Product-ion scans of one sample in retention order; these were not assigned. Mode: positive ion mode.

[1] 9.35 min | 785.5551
119.0471(5) 121.0983(6) 213.0092(6) 277.1768(6) 319.1880(7) 323.1550(7) 429.2641(6) 483.2867(6) 485.2887(7) 499.2722(6) 501.2839(44) 502.2844(14) 503.2934(15) 527.4022(6) 782.5125(8) 782.5579(6) 783.5389(17) 785.5546(100)

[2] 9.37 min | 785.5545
125.0664(5) 149.1011(6) 167.1098(8) 227.1266(6) 267.1564(6) 359.1884(6) 401.2284(9) 415.2859(5) 487.3025(9) 500.2692(5) 501.2837(58) 502.2862(19) 504.3312(7) 725.5294(5) 764.5142(7) 782.5518(7) 783.5384(18) 785.5571(100)

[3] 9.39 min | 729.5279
109.0974(6) 124.0859(8) 149.0960(8) 193.1248(7) 221.1450(6) 259.1285(5) 317.1737(6) 417.2252(36) 418.2288(13) 443.2444(7) 444.2423(7) 445.2556(18) 447.2722(6) 473.2899(6) 573.4522(6) 726.5249(6) 727.5123(25) 729.5276(100)

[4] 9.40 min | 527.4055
117.0909(8) 119.0840(8) 133.1031(10) 157.0986(7) 169.0930(8) 171.1137(7) 209.0833(11) 215.0632(7) 215.1038(73) 216.1077(9) 217.1230(10) 227.1969(8) 243.1374(15) 281.2371(8) 288.2471(9) 295.1528(13) 298.2728(8) 527.4066(100)

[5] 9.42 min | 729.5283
124.0845(5) 153.0865(5) 163.0747(5) 263.1613(6) 307.1539(6) 317.1736(12) 415.2132(15) 417.2266(24) 419.2375(7) 445.2565(18) 502.4048(7) 559.4486(7) 560.4222(6) 561.4601(6) 726.5304(7) 727.5123(30) 727.9688(6) 729.5280(100)

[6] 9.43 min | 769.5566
151.1110(29) 205.1242(13) 221.1358(15) 250.2512(22) 255.2265(15) 327.2101(15) 329.2109(16) 457.2556(15) 483.2678(22) 485.2855(70) 486.2911(36) 487.2554(14) 487.2941(43) 489.3112(13) 513.3171(17) 766.5291(15) 767.5447(63) 769.5557(100)

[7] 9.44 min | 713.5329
167.1079(10) 243.1340(7) 283.2635(9) 345.1800(6) 345.2069(13) 399.2137(14) 401.2306(45) 402.2319(14) 405.2256(7) 417.2257(9) 427.2447(14) 429.2612(72) 430.2652(13) 431.2775(18) 432.2805(7) 459.3078(7) 711.5173(29) 713.5347(100)

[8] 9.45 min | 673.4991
283.2643(14) 333.1707(18) 345.2012(19) 347.2044(11) 359.1819(11) 361.1981(57) 361.2346(29) 385.2284(15) 386.2334(13) 387.2076(18) 387.2508(15) 389.2291(100) 390.2296(13) 403.2489(17) 670.4702(12) 670.5248(29) 671.4835(48) 673.5003(98)

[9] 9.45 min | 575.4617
183.0636(8) 227.1995(42) 228.2033(16) 231.1049(7) 233.0882(7) 233.1129(11) 261.1479(99) 262.1499(21) 263.1616(15) 264.1635(9) 289.1801(16) 290.1821(9) 291.1931(100) 292.1969(20) 303.2023(8) 573.3928(7) 573.4479(28) 575.4589(25)

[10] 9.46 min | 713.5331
85.0693(18) 151.1130(12) 167.1076(10) 197.1330(13) 261.1446(14) 345.2096(10) 399.2130(12) 400.2176(10) 401.2306(95) 402.2326(24) 403.2391(16) 417.2239(14) 427.2482(9) 429.2608(85) 430.2676(17) 431.2737(20) 711.5209(38) 713.5367(100)

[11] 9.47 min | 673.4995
134.1053(13) 333.1667(19) 345.2046(20) 359.2139(18) 361.1996(46) 361.2313(25) 375.2242(18) 385.2325(22) 386.2419(32) 387.2242(17) 389.1940(15) 389.2287(51) 390.2282(16) 391.2491(16) 414.2704(18) 670.5290(14) 671.4991(39) 673.5008(100)

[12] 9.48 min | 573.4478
100.0452(5) 227.2012(15) 231.0964(4) 232.1103(5) 233.1137(19) 235.1309(6) 242.1560(5) 261.1463(100) 261.2449(5) 262.1480(18) 263.1547(5) 289.1788(11) 291.0338(5) 291.1923(37) 292.1964(7) 318.1681(5) 571.4258(11) 573.4471(34)

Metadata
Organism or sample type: Homo sapiens
MS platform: maXis
Time: lab visit
Extract: methanol 100%
Method: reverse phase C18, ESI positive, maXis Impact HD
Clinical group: transplant recipients, chronic illness
Treatment: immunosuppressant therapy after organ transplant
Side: Right
Material: face skin swab
Title: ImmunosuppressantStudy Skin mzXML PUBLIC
